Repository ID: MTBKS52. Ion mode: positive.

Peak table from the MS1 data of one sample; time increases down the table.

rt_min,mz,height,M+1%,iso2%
4.03,102.028,3.0e0,-,-
4.04,613.189,9.1e0,-,-
4.05,272.104,6.1e0,-,-
4.05,111.519,4.1e0,-,-
4.06,547.151,3.2e1,-,-
4.06,505.016,8.1e0,-,-
4.06,129.956,3.0e0,-,-
4.07,957.140,2.2e1,-,-
4.07,112.965,1.1e1,-,-
4.07,127.964,3.0e0,-,-
4.08,436.027,2.8e1,-,-
4.08,115.968,1.1e1,-,-
4.08,843.100,7.4e0,-,-
4.09,100.508,8.1e0,-,-
4.10,156.969,1.1e1,-,-
4.11,612.169,1.6e1,-,-
4.12,151.040,2.8e1,-,-
4.12,117.964,5.1e0,-,-
4.12,144.983,3.0e0,-,-
4.14,114.967,9.1e0,-,-
4.14,111.517,6.1e0,-,-
4.14,565.908,1.4e1,-,-
4.15,659.090,1.4e1,-,-
4.16,1183.231,2.9e1,-,-
4.16,665.072,2.4e1,-,-
4.16,311.037,1.0e1,-,-
4.16,171.996,8.1e0,-,-
4.19,112.016,1.5e1,-,-
4.20,126.970,3.0e0,-,-
4.21,757.221,1.8e1,-,-
4.21,149.951,6.7e0,-,-
4.22,102.012,8.1e0,-,-
4.23,100.508,1.3e1,-,-
4.25,184.977,9.3e0,-,-
4.26,154.996,1.7e1,-,-
4.26,540.589,9.1e0,-,-
4.26,581.127,6.8e0,-,-
4.27,1213.299,2.9e1,-,-
4.27,450.140,6.1e0,-,-
4.28,529.053,3.3e1,-,-
4.28,1838.395,3.1e1,-,-
4.28,945.655,2.4e1,-,-
4.28,647.085,1.2e1,-,-
4.29,1211.336,2.4e1,-,-
4.29,619.139,2.4e1,-,-
4.29,325.548,9.1e0,-,-
4.29,600.358,9.1e0,-,-
4.29,606.149,4.1e0,-,-
4.30,649.593,1.9e1,-,-
4.30,633.133,2.0e1,-,-
4.30,124.960,4.1e0,-,-
4.32,339.078,1.7e1,-,-
4.32,143.960,1.0e1,-,-
4.34,158.005,1.6e1,-,-
4.34,111.520,6.1e0,-,-
4.35,110.020,1.5e1,-,-
4.35,114.969,1.3e1,-,-
4.36,112.018,1.5e1,-,-
4.36,111.981,1.8e1,-,-
4.36,115.966,1.6e1,-,-
4.36,171.998,1.4e1,-,-
4.36,102.091,9.1e0,-,-
4.37,169.982,1.3e1,-,-
4.37,433.099,8.1e0,-,-
4.38,810.110,3.1e1,-,-
4.38,126.961,8.1e0,-,-
4.39,111.988,1.4e1,-,-
4.40,154.975,9.1e0,-,-
4.41,464.127,3.4e1,-,-
4.41,1300.272,1.0e1,-,-
4.41,772.213,8.1e0,-,-
4.42,819.200,2.0e1,-,-
4.42,990.189,1.1e1,-,-
4.42,679.606,8.4e0,-,-
4.43,682.128,2.7e1,-,-
4.43,653.141,6.1e0,-,-
4.44,100.509,1.1e1,-,-
4.44,111.519,5.1e0,-,-
4.45,114.973,1.0e1,-,-
4.45,117.938,7.4e0,-,-
4.45,124.967,4.1e0,-,-
4.47,115.969,1.6e1,-,-
4.47,102.019,8.1e0,-,-
4.48,536.215,1.6e1,-,-
4.48,187.959,5.6e0,-,-
4.48,208.946,5.1e0,-,-
4.48,496.241,4.1e0,-,-
4.49,171.998,1.6e1,-,-
4.49,804.103,5.1e0,-,-
4.50,140.953,7.1e0,-,-
4.50,138.982,4.1e0,-,-
4.50,468.234,2.0e0,-,-
4.51,112.015,1.7e1,-,-
4.51,593.145,9.6e0,-,-
4.51,184.987,6.1e0,-,-
4.51,521.230,3.0e0,-,-
4.51,558.253,3.0e0,-,-
4.52,143.964,1.0e1,-,-
4.52,201.119,4.1e0,-,-
4.52,138.982,4.1e0,-,-
4.53,579.178,2.8e1,-,-
4.53,100.510,1.3e1,-,-
4.53,111.522,6.1e0,-,-
4.53,507.106,3.0e0,-,-
4.54,279.177,2.6e1,-,-
4.55,564.368,1.6e1,-,-
4.55,455.105,7.1e0,-,-
4.56,236.944,8.1e0,-,-
4.56,712.168,6.3e0,-,-
4.57,171.994,1.2e1,-,-
4.57,140.997,7.1e0,-,-
4.57,117.957,5.0e0,-,-
4.59,145.929,1.2e1,-,-
4.59,788.212,1.0e1,-,-
4.59,102.090,9.7e0,-,-
4.61,110.018,1.8e1,-,-
4.61,102.011,9.1e0,-,-
4.62,185.982,6.1e0,-,-
4.63,115.968,1.4e1,-,-
4.63,640.138,4.1e0,-,-
4.64,111.516,5.1e0,-,-
4.65,669.177,3.0e1,-,-
4.65,171.990,1.1e1,-,-
4.65,102.016,1.0e1,-,-
4.65,159.968,9.6e0,-,-
4.66,593.152,3.6e1,-,-
4.66,112.019,2.0e1,-,-
4.66,137.062,1.8e1,-,-
4.67,671.166,5.1e0,-,-
4.68,313.134,1.4e1,-,-
4.68,788.215,1.1e1,-,-
4.68,117.963,6.1e0,-,-
4.68,577.152,1.9e1,53,-
4.69,546.105,1.2e1,-,-
4.70,111.521,7.1e0,-,-
4.71,649.367,2.0e0,-,-
4.72,158.006,1.4e1,-,-
4.73,158.003,1.6e1,-,-
4.74,153.006,3.0e0,-,-
4.77,154.993,1.8e1,-,-
4.77,145.933,1.5e1,-,-
4.77,110.018,1.4e1,-,-
4.77,171.149,3.0e0,-,-
4.78,169.979,1.6e1,-,-
4.78,111.982,1.5e1,-,-
4.79,112.964,1.2e1,-,-
4.79,139.991,1.1e1,-,-
4.79,147.970,3.0e0,-,-
4.81,115.969,1.4e1,-,-
4.81,156.974,1.1e1,-,-
4.81,565.155,5.1e0,-,-
4.81,933.287,4.1e0,-,-
4.82,577.167,2.2e1,-,-
4.82,158.001,1.6e1,-,-
4.82,207.069,1.4e1,-,-
4.82,130.007,9.1e0,-,-
4.82,102.013,8.1e0,-,-
4.82,111.517,6.1e0,-,-
4.83,143.960,1.0e1,-,-
4.85,169.986,1.5e1,-,-
4.85,186.955,3.5e1,-,-
4.85,855.134,3.2e1,-,-
4.86,826.131,3.5e1,-,-
4.86,1565.317,2.3e1,-,-
4.86,413.580,1.5e1,-,-
4.86,1624.358,1.3e1,-,-
4.86,1542.423,1.1e1,-,-
4.86,390.084,1.0e1,-,-
4.86,143.965,9.2e0,-,-
4.87,1594.342,3.6e1,-,-
4.87,798.167,2.9e1,-,-
4.87,782.668,1.7e1,-,-
4.88,797.654,3.5e1,-,-
4.88,145.934,1.5e1,-,-
4.88,126.963,7.1e0,-,-
4.90,385.132,2.7e1,-,-
4.90,625.182,1.8e1,-,-
4.91,595.179,2.6e1,-,-
4.91,113.018,4.1e0,-,-
4.92,154.988,2.0e1,-,-
4.92,130.005,1.1e1,-,-
4.92,578.178,1.0e1,-,-
4.92,129.954,4.1e0,-,-
4.93,156.965,1.2e1,-,-
4.93,596.267,1.0e1,-,-
4.93,112.519,6.1e0,-,-
4.93,707.247,5.1e0,-,-
4.95,225.079,7.1e0,-,-
4.95,149.955,5.1e0,-,-
4.96,111.519,6.4e0,-,-
4.96,137.988,6.1e0,-,-
4.96,274.169,3.0e0,-,-
4.96,325.113,5.1e0,-,-
4.98,182.978,1.7e1,-,-
4.99,803.215,5.1e0,-,-
5.00,111.984,2.2e1,-,-
5.01,672.203,1.9e1,-,-
5.01,546.105,1.2e1,-,-
5.01,437.139,1.0e1,-,-
5.01,311.153,2.0e0,-,-
5.02,102.010,7.1e0,-,-
5.02,738.091,7.1e0,-,-
5.02,493.130,6.1e0,-,-
5.03,642.222,1.0e1,-,-
5.03,1780.945,3.0e0,-,-
5.04,171.993,1.7e1,-,-
5.04,114.971,1.3e1,-,-
5.04,655.183,8.1e0,-,-
5.04,788.200,3.0e0,-,-
5.05,609.184,3.6e1,-,-
5.05,143.962,1.0e1,-,-
5.05,331.089,8.1e0,-,-
5.05,596.280,8.1e0,-,-
5.07,347.077,2.4e1,-,-
5.07,115.967,1.6e1,-,-
5.07,606.172,4.1e0,-,-
5.08,110.018,1.7e1,-,-
5.08,155.974,4.1e0,-,-
5.09,131.972,1.0e1,-,-
5.09,102.032,4.2e0,-,-
5.10,117.960,8.0e0,-,-
5.10,116.977,3.0e0,-,-
5.11,154.992,2.2e1,-,-
5.12,100.508,1.0e1,-,-
5.12,144.995,3.0e0,-,-
5.13,552.292,1.0e1,-,-
5.14,201.009,8.1e0,-,-
5.15,102.093,7.8e0,-,-
5.16,115.967,1.2e1,-,-
5.18,111.983,1.6e1,-,-
5.20,158.003,1.9e1,-,-
5.20,594.267,9.8e0,-,-
5.22,151.949,3.0e0,-,-
5.23,209.155,1.7e1,-,-
5.23,550.250,7.1e0,-,-
5.23,102.089,6.4e0,-,-
5.23,771.229,2.1e1,-,-
5.23,172.001,1.5e1,-,-
5.24,158.008,2.4e1,-,-
5.25,115.965,1.8e1,-,-
5.25,169.983,1.2e1,-,-
5.25,117.929,5.1e0,-,-
5.26,114.983,7.1e0,-,-
5.27,145.935,1.6e1,-,-
5.27,100.013,5.0e0,-,-
5.29,758.188,1.1e1,-,-
5.29,111.985,2.6e1,-,-
5.29,605.086,1.0e1,-,-
5.30,508.115,1.6e1,-,-
5.30,497.166,1.1e1,-,-
5.31,999.238,9.1e0,-,-
5.32,215.185,1.2e1,-,-
5.34,424.116,1.1e1,-,-
5.34,133.101,2.0e1,-,-
5.34,137.102,7.3e0,-,-
5.34,111.518,6.1e0,-,-
5.35,100.016,5.1e0,-,-
5.36,159.964,1.3e1,-,-
5.37,117.962,5.1e0,-,-
5.40,111.517,9.1e0,-,-
5.40,187.950,5.1e0,-,-
5.40,147.972,4.1e0,-,-
5.41,110.019,1.8e1,-,-
5.41,100.510,1.5e1,-,-
5.42,520.236,1.9e1,-,-
5.42,139.027,6.0e0,-,-
5.43,112.018,2.6e1,-,-
5.43,115.966,1.4e1,-,-
5.45,159.064,6.1e0,-,-
5.45,110.522,3.0e0,-,-
5.45,719.227,3.3e1,-,-
5.45,154.991,2.0e1,-,-
5.45,155.991,3.0e0,-,-
5.47,158.000,1.4e1,-,-
5.47,117.935,7.1e0,-,-
5.48,101.065,4.1e0,-,-
5.49,112.958,1.1e1,-,-
5.49,113.017,4.1e0,-,-
5.50,169.984,1.8e1,-,-
5.51,546.049,7.1e0,-,-
5.51,115.968,1.5e1,-,-
5.51,714.202,1.3e1,-,-
5.51,111.519,9.8e0,-,-
5.51,127.960,3.0e0,-,-
5.52,159.967,1.1e1,-,-
5.52,131.972,6.1e0,-,-
5.53,771.211,1.3e1,-,-
5.53,236.172,4.1e0,-,-
5.54,835.291,1.3e1,-,-
5.54,755.130,4.1e0,-,-
5.55,154.995,1.8e1,-,-
5.55,169.975,1.1e1,-,-
5.55,447.257,4.1e0,-,-
5.56,1011.305,5.1e0,-,-
5.56,119.051,3.0e0,-,-
5.56,111.984,2.5e1,-,-
5.57,130.008,9.1e0,-,-
5.58,303.893,1.0e1,-,-
5.58,666.242,6.1e0,-,-
5.59,102.093,7.7e0,-,-
5.59,201.012,7.1e0,-,-
5.60,124.955,3.0e0,-,-
5.60,435.253,3.0e0,-,-
5.61,720.234,1.4e1,-,-
5.61,156.965,1.2e1,-,-
5.62,165.986,5.1e0,-,-
5.62,185.987,3.0e0,-,-
5.63,660.192,3.4e1,-,-
5.63,100.510,1.2e1,-,-
5.64,112.015,2.5e1,-,-
5.64,199.985,6.1e0,-,-
5.65,143.969,1.4e1,-,-
5.65,114.968,6.1e0,-,-
5.65,112.521,5.1e0,-,-
5.66,171.994,1.7e1,-,-
5.66,110.022,1.6e1,-,-
5.66,815.186,5.1e0,-,-
5.67,110.017,1.7e1,-,-
5.67,172.992,3.0e0,-,-
5.67,117.950,7.5e0,-,-
5.67,102.126,4.1e0,-,-
5.68,102.012,8.1e0,-,-
5.68,109.967,4.1e0,-,-
5.68,601.285,3.0e0,-,-
5.69,139.974,1.3e1,-,-
5.70,142.963,1.0e1,-,-
5.71,102.091,1.0e1,-,-
5.72,100.507,1.7e1,-,-
5.72,126.957,7.3e0,-,-
5.72,771.218,2.3e1,-,-
5.73,229.148,9.1e0,-,-
5.73,137.998,3.0e0,-,-
5.74,153.982,3.0e0,-,-
5.75,153.950,4.7e0,-,-
5.75,171.146,3.0e0,-,-
5.76,100.011,4.1e0,-,-
5.76,101.506,3.0e0,-,-
5.77,158.005,1.8e1,-,-
5.78,154.996,1.6e1,-,-
5.78,102.091,8.1e0,-,-
5.78,408.816,3.0e0,-,-
5.79,111.983,2.1e1,-,-
5.80,112.958,1.5e1,-,-
5.81,579.133,3.5e1,29,-
5.81,110.020,2.7e1,-,-
5.81,102.025,8.1e0,-,-
5.82,182.986,1.7e1,-,-
5.83,236.175,9.1e0,-,-
5.84,199.988,3.0e0,-,-
5.85,227.032,2.7e1,-,-
5.85,258.886,7.1e0,-,-
5.86,143.964,1.5e1,-,-
5.86,142.956,6.1e0,-,-
5.89,171.995,1.7e1,-,-
5.89,182.976,1.4e1,-,-
5.89,158.006,2.0e1,-,-
5.89,233.982,1.4e1,-,-
5.89,171.149,1.3e1,-,-
5.89,102.011,7.1e0,-,-
5.90,112.962,1.7e1,-,-
5.93,159.969,1.1e1,-,-
5.94,112.018,3.2e1,-,-
5.94,143.046,4.1e0,-,-
5.96,111.522,9.8e0,-,-
5.98,114.967,8.1e0,-,-
5.99,211.135,1.5e1,-,-
6.00,139.983,1.4e1,-,-
6.00,102.092,1.0e1,-,-
6.00,117.959,7.1e0,-,-
6.02,115.964,1.5e1,-,-
6.03,699.197,2.5e1,-,-
6.03,102.508,5.1e0,-,-
6.05,1123.039,5.1e0,-,-
6.05,195.909,5.1e0,-,-
6.05,171.993,1.4e1,-,-
6.05,143.961,1.1e1,-,-
6.07,111.982,1.7e1,-,-
6.07,258.885,1.0e1,-,-
6.07,102.013,8.1e0,-,-
6.08,112.962,1.4e1,-,-
6.08,110.519,3.0e0,-,-
6.12,115.962,1.7e1,-,-
6.14,115.967,2.1e1,-,-
6.14,112.521,6.8e0,-,-
6.16,139.992,1.3e1,-,-
6.16,100.509,1.7e1,-,-
6.16,125.986,5.1e0,-,-
6.17,111.986,2.1e1,-,-
6.17,149.951,5.1e0,-,-
6.17,1461.254,4.1e0,-,-
6.18,149.023,5.1e0,-,-
6.18,114.019,3.0e0,-,-
6.19,137.989,8.6e0,-,-
6.19,129.952,4.1e0,-,-
6.20,112.515,4.1e0,-,-
6.20,131.969,3.0e0,-,-
6.22,126.963,6.1e0,-,-
6.22,114.975,1.0e1,-,-
6.23,102.029,6.1e0,-,-
6.23,1469.361,2.0e0,-,-
